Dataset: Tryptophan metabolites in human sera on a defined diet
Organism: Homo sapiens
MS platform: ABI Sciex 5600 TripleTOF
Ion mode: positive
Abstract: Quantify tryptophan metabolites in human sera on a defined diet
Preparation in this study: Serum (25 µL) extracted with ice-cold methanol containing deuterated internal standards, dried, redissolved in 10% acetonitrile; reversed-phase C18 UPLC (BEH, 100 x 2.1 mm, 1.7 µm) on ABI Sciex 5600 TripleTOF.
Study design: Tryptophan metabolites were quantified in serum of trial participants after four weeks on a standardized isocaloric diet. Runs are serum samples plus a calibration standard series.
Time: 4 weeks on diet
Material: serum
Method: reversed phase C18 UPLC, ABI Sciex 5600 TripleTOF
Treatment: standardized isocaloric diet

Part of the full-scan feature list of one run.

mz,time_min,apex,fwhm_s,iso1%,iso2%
485.452,15.03,6.4e2,9,-,-
485.368,15.03,5.7e2,21,-,-
347.315,15.03,3.4e2,16,-,-
420.288,15.03,2.3e2,34,-,-
256.256,15.03,1.7e2,14,-,-
481.410,15.03,1.6e2,23,-,-
461.422,15.03,1.4e2,18,-,-
262.182,15.03,1.3e2,12,-,-
483.713,15.03,1.3e2,16,-,-
145.136,15.03,8.0e1,23,-,-
280.265,15.03,7.7e1,18,-,-
463.396,15.07,4.4e2,14,32,-
480.396,15.07,4.2e2,16,-,-
479.896,15.07,4.2e2,18,-,-
383.332,15.07,3.9e2,7,-,-
479.391,15.07,3.8e2,48,-,-
459.307,15.07,3.0e2,32,-,-
385.385,15.07,2.2e2,14,-,-
423.399,15.07,2.1e2,9,-,-
405.382,15.07,2.0e2,53,-,-
471.882,15.07,1.9e2,23,-,-
393.305,15.07,1.3e2,32,-,-
326.416,15.07,1.1e2,67,-,-
469.036,15.07,1.1e2,14,-,-
362.313,15.07,1.1e2,23,-,-
270.309,15.07,1.0e2,28,-,-
341.343,15.10,4.9e2,16,-,-
178.138,15.10,3.7e2,9,-,-
185.135,15.10,3.0e2,11,-,-
139.125,15.10,2.4e2,11,-,-
468.905,15.10,1.6e2,14,-,-
493.452,15.10,1.6e2,16,-,-
441.296,15.10,1.5e2,18,-,-
416.333,15.10,1.2e2,51,-,-
460.359,15.14,7.3e2,14,50,-
399.313,15.14,3.0e2,32,-,-
419.801,15.14,2.4e2,41,82,-
341.346,15.14,2.2e2,18,-,-
389.314,15.14,1.6e2,14,-,-
275.197,15.14,1.1e2,14,-,-
221.176,15.14,1.1e2,71,-,-
489.386,15.18,7.4e2,14,-,-
473.363,15.18,5.2e2,11,-,-
261.250,15.18,4.8e2,16,-,-
261.177,15.18,3.8e2,76,-,-
180.118,15.18,3.8e2,7,-,-
361.210,15.18,3.7e2,41,32,63
402.821,15.18,3.5e2,41,-,-
449.366,15.18,3.0e2,14,-,-
469.380,15.18,2.9e2,41,-,-
243.238,15.18,2.8e2,14,-,-
457.881,15.18,2.4e2,18,-,-
470.690,15.18,2.4e2,23,73,-
297.279,15.18,2.2e2,14,-,-
375.297,15.18,2.2e2,16,-,-
327.255,15.18,2.0e2,18,-,-
311.218,15.18,2.0e2,18,-,-
491.425,15.18,1.7e2,18,-,-
339.219,15.18,1.7e2,9,-,-
141.104,15.18,1.3e2,18,-,-
456.012,15.18,1.3e2,21,119,-
345.278,15.18,1.3e2,14,-,-
349.326,15.18,1.2e2,23,-,-
371.301,15.18,1.1e2,11,-,-
481.369,15.18,1.1e2,18,-,-
424.819,15.18,1.1e2,18,-,-
432.307,15.18,1.0e2,11,-,-
215.149,15.18,9.7e1,28,-,-
324.327,15.22,5.7e2,11,-,-
91.061,15.22,4.5e2,11,-,-
150.103,15.22,2.8e2,14,-,-
463.360,15.22,2.1e2,16,-,-
261.159,15.22,9.3e1,23,-,-
94.073,15.22,8.0e1,18,-,-
268.135,15.22,8.0e1,32,-,-
99.976,15.22,7.2e1,18,-,-
294.277,15.26,4.6e2,9,-,-
436.370,15.26,3.4e2,9,-,-
285.295,15.26,2.7e2,16,-,-
396.389,15.26,2.5e2,9,-,-
384.371,15.26,2.4e2,55,-,-
384.334,15.26,2.2e2,14,-,-
361.314,15.26,2.2e2,39,-,-
335.264,15.26,1.4e2,21,-,-
445.423,15.26,1.3e2,51,-,-
281.280,15.30,7.6e2,28,17,-
237.246,15.30,5.9e2,7,-,-
209.212,15.30,4.5e2,9,-,-
229.169,15.30,3.3e2,14,-,-
219.234,15.30,2.9e2,9,-,-
191.199,15.30,2.4e2,7,-,-
236.192,15.30,2.0e2,41,-,-
126.973,15.30,1.5e2,80,-,-
332.333,15.30,1.3e2,11,-,-
100.964,15.30,1.1e2,51,-,-
199.116,15.30,9.8e1,39,-,-
369.233,15.30,9.4e1,30,-,-
103.965,15.30,7.9e1,23,-,-
321.277,15.33,5.9e2,9,30,-
227.225,15.33,3.8e2,9,-,-
470.450,15.33,3.3e2,16,-,-
347.300,15.33,2.6e2,9,-,-
461.382,15.33,2.5e2,12,-,-
436.396,15.33,2.2e2,28,-,-
492.433,15.33,1.8e2,12,-,-
293.318,15.33,1.7e2,14,-,-
295.187,15.33,8.9e1,51,-,-
416.365,15.37,5.6e2,9,-,-
441.344,15.37,5.5e2,12,-,-
117.080,15.37,5.5e2,12,-,-
365.310,15.37,2.8e2,23,-,-
249.211,15.37,2.3e2,16,-,-
251.228,15.37,2.1e2,21,-,-
301.181,15.37,1.2e2,28,-,-
446.342,15.37,8.4e1,16,-,-
253.209,15.37,7.5e1,32,-,-
180.118,15.41,4.4e2,9,-,-
151.112,15.41,3.8e2,11,-,-
385.391,15.41,1.9e2,37,-,-
242.276,15.45,5.1e2,9,-,-
223.193,15.45,4.7e2,23,-,-
111.126,15.45,2.4e2,9,-,-
487.358,15.49,6.6e2,23,-,-
430.431,15.49,2.0e2,23,-,-
443.389,15.49,1.8e2,25,-,-
167.050,15.49,1.3e2,78,-,-
368.228,15.49,1.0e2,32,-,-
375.341,15.49,9.8e1,18,-,-
277.249,15.53,4.0e2,18,-,-
380.293,15.53,1.8e2,16,-,-
488.385,15.53,1.6e2,18,-,-
490.378,15.53,1.2e2,37,-,-
405.418,15.53,1.1e2,16,-,-
468.446,15.56,6.5e2,11,-,-
489.416,15.56,6.4e2,23,-,-
435.324,15.56,5.0e2,14,-,-
341.308,15.56,4.4e2,16,-,-
385.221,15.56,2.0e2,23,-,-
299.295,15.56,1.9e2,14,-,-
358.349,15.56,1.3e2,23,-,-
253.244,15.56,1.2e2,41,-,-
319.261,15.56,9.8e1,14,-,-
451.419,15.60,4.9e2,9,-,-
424.415,15.60,3.6e2,16,-,-
239.175,15.60,1.4e2,18,-,-
327.240,15.60,1.4e2,14,-,-
205.217,15.60,1.3e2,21,-,-
239.116,15.60,1.3e2,30,-,-
195.143,15.60,1.1e2,14,-,-
467.356,15.64,7.2e2,34,-,-
382.250,15.64,5.1e2,18,-,-
321.248,15.64,4.3e2,16,20,-
409.344,15.64,3.9e2,12,-,-
495.452,15.64,3.8e2,11,-,-
407.386,15.64,3.8e2,14,-,-
282.404,15.64,2.7e2,12,-,-
395.263,15.64,2.5e2,18,-,-
283.209,15.64,2.4e2,14,-,-
155.195,15.64,2.2e2,14,-,-
354.227,15.64,2.1e2,16,36,-
464.396,15.64,1.8e2,14,-,-
442.353,15.64,1.8e2,51,-,-
85.107,15.64,1.7e2,14,-,-
449.378,15.64,1.7e2,32,-,-
264.447,15.64,1.4e2,9,-,-
368.343,15.64,1.3e2,21,-,-
448.444,15.64,1.3e2,18,-,-
223.265,15.64,1.2e2,9,-,-
261.251,15.64,1.1e2,18,-,-
433.383,15.64,1.1e2,11,-,-
363.295,15.64,1.1e2,23,-,-
280.194,15.64,1.1e2,21,-,-
251.155,15.64,1.1e2,28,-,-
480.394,15.64,1.0e2,28,-,-
335.260,15.64,8.7e1,16,-,-
293.244,15.64,8.6e1,18,-,-
97.109,15.64,6.9e1,21,-,-
339.223,15.68,7.0e2,16,24,62
171.155,15.68,7.0e2,16,14,-
331.302,15.68,6.9e2,9,-,-
305.279,15.68,6.1e2,23,24,-
157.138,15.68,5.6e2,16,18,-
181.177,15.68,4.8e2,18,-,-
195.195,15.68,4.7e2,18,-,-
209.212,15.68,4.5e2,18,-,-
167.159,15.68,4.2e2,14,-,-
143.120,15.68,4.0e2,14,-,-
153.142,15.68,3.7e2,16,-,-
327.264,15.68,3.7e2,14,-,-
163.164,15.68,3.4e2,21,-,-
177.182,15.68,3.1e2,18,-,-
191.199,15.68,3.1e2,18,-,-
129.103,15.68,3.0e2,14,-,-
139.125,15.68,2.8e2,18,-,-
113.142,15.68,2.7e2,16,-,-
199.226,15.68,2.5e2,16,-,-
141.177,15.68,2.2e2,16,-,-
127.160,15.68,2.1e2,21,-,-
151.162,15.68,1.8e2,48,-,-
223.230,15.68,1.8e2,16,-,-
373.317,15.68,1.6e2,25,-,-
115.085,15.68,1.6e2,16,-,-
99.125,15.68,1.5e2,14,-,-
81.076,15.68,1.4e2,18,-,-
169.212,15.68,1.4e2,12,-,-
343.228,15.68,1.3e2,28,-,-
234.117,15.68,1.1e2,76,-,-
97.072,15.68,1.1e2,14,-,-
197.174,15.68,7.0e1,28,-,-
389.312,15.72,3.9e2,16,-,-
241.243,15.72,3.8e2,18,-,-
367.380,15.72,3.6e2,14,-,-
324.328,15.72,3.3e2,14,-,-
149.147,15.72,3.1e2,16,-,-
293.174,15.72,2.8e2,9,-,-
361.320,15.72,1.8e2,28,-,-
431.406,15.72,1.7e2,11,-,-
429.300,15.72,1.7e2,25,-,-
336.216,15.72,1.6e2,21,-,-
291.302,15.72,1.6e2,11,-,-
299.176,15.72,1.5e2,23,-,-
462.388,15.72,1.3e2,23,-,-
185.208,15.72,1.3e2,9,-,-
454.337,15.72,1.0e2,12,-,-
372.413,15.72,8.7e1,14,-,-
364.354,15.76,4.1e2,62,-,-
118.097,15.76,1.2e2,117,-,-
359.338,15.76,8.7e1,23,-,-
107.094,15.76,5.9e1,18,-,-
376.363,15.79,6.4e2,11,-,-
210.208,15.79,3.3e2,7,-,-
433.421,15.79,2.9e2,18,-,-
423.396,15.79,2.8e2,23,-,-
445.421,15.79,2.6e2,11,-,-
399.356,15.79,2.0e2,14,-,-
207.197,15.79,1.2e2,9,-,-
383.411,15.79,1.2e2,53,-,-
329.308,15.83,5.2e2,9,-,-
493.173,15.83,3.1e2,11,-,-
311.294,15.83,2.6e2,11,-,-
351.295,15.83,1.8e2,11,-,-
412.320,15.83,1.3e2,39,-,-
161.148,15.83,1.1e2,51,-,-
475.365,15.83,9.9e1,18,-,-
183.156,15.83,8.3e1,23,-,-
307.298,15.83,7.0e1,25,-,-
105.079,15.83,6.6e1,18,-,-
341.308,15.87,6.6e2,9,-,-
297.275,15.87,4.6e2,16,-,-
468.360,15.87,2.3e2,25,-,-
337.274,15.87,1.6e2,23,-,-
415.409,15.87,1.6e2,30,-,-
445.379,15.87,1.5e2,18,-,-
273.199,15.87,1.3e2,14,-,-
255.260,15.87,1.2e2,16,-,-
270.310,15.87,1.1e2,44,-,-
151.126,15.87,1.0e2,21,-,-
284.326,15.87,8.9e1,11,-,-
256.293,15.87,8.2e1,16,-,-
385.339,15.91,7.3e2,11,-,-
465.415,15.91,3.6e2,14,-,-
342.318,15.91,2.6e2,21,31,-
361.211,15.91,2.2e2,48,-,-
424.325,15.91,2.1e2,46,-,-
349.223,15.91,1.7e2,16,-,-
404.328,15.91,1.4e2,12,-,-
256.256,15.91,9.2e1,21,-,-
420.800,15.91,8.7e1,14,-,-
418.297,15.91,8.3e1,44,-,-
449.420,15.95,5.8e2,9,-,-
441.352,15.95,5.4e2,16,-,-
489.379,15.95,4.0e2,11,-,-
366.306,15.95,4.0e2,9,-,-
196.190,15.95,2.6e2,37,-,-
419.800,15.95,1.3e2,18,76,-
421.382,15.95,1.1e2,30,-,-
235.232,15.95,1.1e2,11,-,-
391.831,15.95,9.8e1,18,-,-
319.299,15.95,9.2e1,37,-,-
399.271,15.99,6.3e2,12,-,-
184.188,15.99,4.4e2,25,-,-
170.171,15.99,3.9e2,16,-,-
156.154,15.99,3.3e2,37,-,-
488.365,15.99,1.6e2,34,-,-
351.223,15.99,9.0e1,21,-,-
253.207,15.99,7.5e1,18,-,-
224.225,16.02,2.9e2,30,-,-
435.325,16.02,2.2e2,12,-,-
297.312,16.02,1.7e2,37,-,-
405.417,16.02,1.5e2,28,-,-
432.404,16.02,1.3e2,21,-,-
212.224,16.02,1.2e2,34,-,-
341.346,16.06,7.8e2,16,-,-
279.414,16.06,7.3e2,23,-,-
159.625,16.06,3.9e2,25,-,-
179.198,16.06,3.3e2,32,-,-
142.136,16.06,2.5e2,37,-,-
189.184,16.06,1.4e2,39,-,-
54.035,16.06,1.3e2,21,-,-
229.168,16.06,1.3e2,57,-,-
285.312,16.06,1.1e2,11,-,-
171.118,16.06,9.0e1,23,-,-
51.013,16.06,8.3e1,51,-,-
57.056,16.06,8.0e1,18,-,-
267.297,16.06,8.0e1,16,-,-
237.137,16.06,7.1e1,28,-,-
198.206,16.10,4.6e2,28,-,-
165.180,16.10,4.1e2,16,-,-
364.261,16.10,2.9e2,16,-,-
238.243,16.10,2.7e2,16,-,-
128.119,16.10,2.1e2,37,-,-
311.222,16.10,2.0e2,14,-,-
262.283,16.10,1.9e2,9,-,-
301.177,16.10,1.7e2,57,-,-
199.115,16.10,1.5e2,37,-,-
185.192,16.10,1.3e2,30,-,-
311.291,16.10,1.3e2,23,-,-
133.113,16.10,1.3e2,46,-,-
385.228,16.10,1.2e2,16,-,-
154.139,16.10,1.1e2,21,-,-
165.144,16.10,9.2e1,25,-,-
367.222,16.10,6.6e1,16,-,-
359.359,16.14,5.4e2,18,-,-
173.096,16.14,2.2e2,76,-,-
423.317,16.14,1.9e2,23,-,-
364.856,16.14,1.7e2,87,-,-
275.199,16.14,1.5e2,14,-,-
325.313,16.18,2.7e2,14,-,-
373.323,16.18,2.1e2,11,-,-
420.371,16.18,1.5e2,41,-,-
407.329,16.18,1.1e2,18,-,-
255.262,16.18,1.0e2,21,-,-
194.138,16.18,7.8e1,57,-,-
350.298,16.18,7.6e1,18,-,-
221.140,16.18,6.9e1,30,-,-
354.297,16.22,5.1e2,7,-,-
242.239,16.22,2.8e2,9,-,-
240.222,16.22,2.5e2,14,-,-
401.315,16.22,2.2e2,9,-,-
363.208,16.22,1.4e2,21,-,-
419.804,16.22,1.3e2,44,-,-
407.323,16.22,1.1e2,23,-,-
349.319,16.22,8.9e1,11,-,-
215.149,16.22,8.6e1,60,-,-
99.977,16.22,8.1e1,108,-,-
102.136,16.22,6.9e1,23,-,-
70.996,16.22,5.4e1,28,-,-
379.329,16.25,4.9e2,9,-,-
266.202,16.25,4.6e2,11,-,-
352.363,16.25,3.8e2,18,-,-
193.179,16.25,2.1e2,21,-,-
175.166,16.25,2.0e2,37,-,-
477.370,16.25,1.7e2,23,-,-
336.169,16.25,1.6e2,48,-,-
367.344,16.25,1.3e2,76,-,-
471.395,16.25,1.3e2,21,-,-
279.126,16.25,1.1e2,74,-,-
455.370,16.25,9.0e1,16,-,-
199.211,16.25,7.0e1,9,-,-
123.110,16.29,1.8e2,133,-,-
179.161,16.29,1.0e2,41,-,-
355.831,16.29,9.2e1,25,-,-
178.177,16.29,8.6e1,23,-,-
96.968,16.29,8.1e1,28,-,-
397.381,16.29,7.8e1,18,-,-
107.094,16.29,6.5e1,28,-,-
243.237,16.29,6.1e1,23,-,-
123.091,16.29,5.7e1,18,-,-
343.328,16.33,7.9e2,67,-,-
431.332,16.33,2.9e2,16,-,-
475.399,16.33,2.2e2,23,-,-
445.419,16.33,1.9e2,21,-,-
445.381,16.33,1.8e2,25,-,-
327.261,16.33,1.6e2,16,-,-
313.179,16.33,1.5e2,23,-,-
339.221,16.33,1.3e2,18,-,-
410.432,16.33,1.2e2,51,-,-
193.144,16.33,1.0e2,23,-,-
417.291,16.33,9.5e1,16,-,-
323.185,16.33,7.1e1,23,-,-
158.169,16.33,5.2e1,9,-,-
487.403,16.37,4.1e2,37,40,-
214.204,16.37,2.4e2,7,-,-
364.305,16.37,2.3e2,14,-,-
299.293,16.37,2.0e2,25,-,-
343.236,16.37,1.5e2,16,-,-
250.281,16.37,1.4e2,18,-,-
295.183,16.37,1.1e2,21,-,-
257.276,16.37,1.1e2,28,-,-
253.171,16.37,9.6e1,28,-,-
94.073,16.37,9.1e1,103,-,-
331.247,16.37,8.0e1,23,-,-
111.090,16.37,7.8e1,18,-,-
97.961,16.37,7.5e1,53,-,-
191.200,16.37,5.6e1,14,-,-
247.269,16.41,4.2e2,21,-,-
447.402,16.41,3.8e2,28,-,-
387.302,16.41,3.6e2,18,-,-
333.316,16.41,2.9e2,11,-,-
383.341,16.41,2.7e2,34,-,-
